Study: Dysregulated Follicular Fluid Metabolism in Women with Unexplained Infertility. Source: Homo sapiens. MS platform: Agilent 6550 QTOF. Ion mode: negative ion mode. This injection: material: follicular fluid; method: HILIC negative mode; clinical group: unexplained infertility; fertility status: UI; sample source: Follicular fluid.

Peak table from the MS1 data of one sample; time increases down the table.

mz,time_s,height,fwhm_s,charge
317.060,1242,5.0e2,11,-
192.884,1243,2.6e2,9,-
171.021,1245,3.8e2,6,-
190.858,1245,3.7e2,19,-
186.914,1247,6.7e2,26,-
170.942,1247,6.2e2,15,-
116.996,1247,3.0e2,10,-
262.784,1248,3.7e2,19,-
249.036,1249,4.8e2,13,-
264.990,1249,2.8e2,8,-
200.920,1250,5.7e2,61,-
184.950,1250,5.6e2,46,-
146.024,1250,4.9e2,14,-
129.892,1250,3.4e2,22,-
177.844,1251,1.1e3,40,-
145.930,1251,5.0e2,114,-
222.843,1251,3.6e2,23,-
228.851,1252,1.0e3,71,-
267.847,1252,4.1e2,11,-
156.925,1253,1.1e3,109,-
208.866,1253,1.0e3,82,-
203.080,1253,6.4e2,26,-
136.918,1253,5.2e2,12,-
116.035,1253,4.9e2,35,-
170.947,1253,4.7e2,8,-
127.002,1253,3.6e2,10,-
132.885,1254,1.1e3,14,-
229.872,1254,4.6e2,11,-
172.891,1255,4.3e2,10,-
140.917,1257,6.4e2,130,-
249.038,1257,5.5e2,6,-
228.960,1257,5.5e2,44,-
181.898,1257,5.0e2,10,-
154.973,1258,6.4e2,13,-
610.061,1258,4.6e2,14,-
189.870,1258,3.2e2,9,-
150.888,1259,5.9e2,5,-
116.050,1259,4.8e2,16,-
188.861,1260,5.4e2,30,-
138.919,1261,7.3e2,22,-
162.019,1261,6.6e2,57,-
256.957,1261,6.0e2,15,-
135.901,1262,5.0e2,26,-
217.855,1263,6.2e2,12,-
246.926,1264,6.2e2,55,-
145.883,1264,2.8e2,6,-
132.995,1265,9.1e2,9,-
150.983,1265,3.8e2,12,-
156.955,1265,3.3e2,13,-
315.832,1266,4.5e2,12,-
258.819,1267,3.8e2,11,-
129.892,1267,3.8e2,12,-
259.816,1269,9.3e2,11,-
130.966,1269,4.1e2,8,-
203.082,1270,6.3e2,23,-
283.264,1271,8.6e2,25,-
132.884,1271,8.5e2,9,-
223.837,1272,8.6e2,36,-
126.903,1272,4.9e2,7,-
186.915,1272,3.3e2,10,-
176.043,1272,3.1e2,9,-
217.862,1273,6.8e2,7,-
181.838,1273,5.9e2,51,-
264.781,1273,3.6e2,12,-
170.893,1274,9.4e2,124,-
185.877,1274,5.1e2,18,-
158.979,1274,3.8e2,12,-
207.931,1275,4.1e2,33,-
136.913,1275,3.9e2,12,-
651.097,1276,2.3e2,6,-
196.912,1277,3.9e2,7,-
220.929,1277,3.7e2,13,-
134.988,1280,3.9e2,9,-
171.830,1281,8.9e2,10,-
198.942,1281,3.8e2,7,-
171.020,1281,3.7e2,17,-
129.893,1281,3.4e2,10,-
258.820,1281,3.2e2,10,-
134.893,1282,4.9e2,44,-
152.884,1282,4.0e2,18,-
150.982,1282,3.5e2,13,-
261.813,1283,2.8e2,11,-
136.917,1284,4.0e2,13,-
306.935,1284,4.0e2,9,-
170.989,1284,3.9e2,12,-
124.890,1285,9.0e2,31,-
206.867,1285,8.0e2,14,-
150.887,1285,4.9e2,8,-
230.958,1286,5.3e2,11,-
158.921,1286,4.8e2,5,-
188.860,1288,5.3e2,33,-
217.865,1289,7.8e2,14,-
206.972,1289,5.2e2,22,-
132.995,1290,7.6e2,34,-
248.924,1290,3.1e2,10,-
143.886,1292,9.5e2,60,-
185.875,1292,5.1e2,16,-
126.903,1292,4.2e2,17,-
317.100,1292,4.0e2,8,-
182.988,1292,3.5e2,9,-
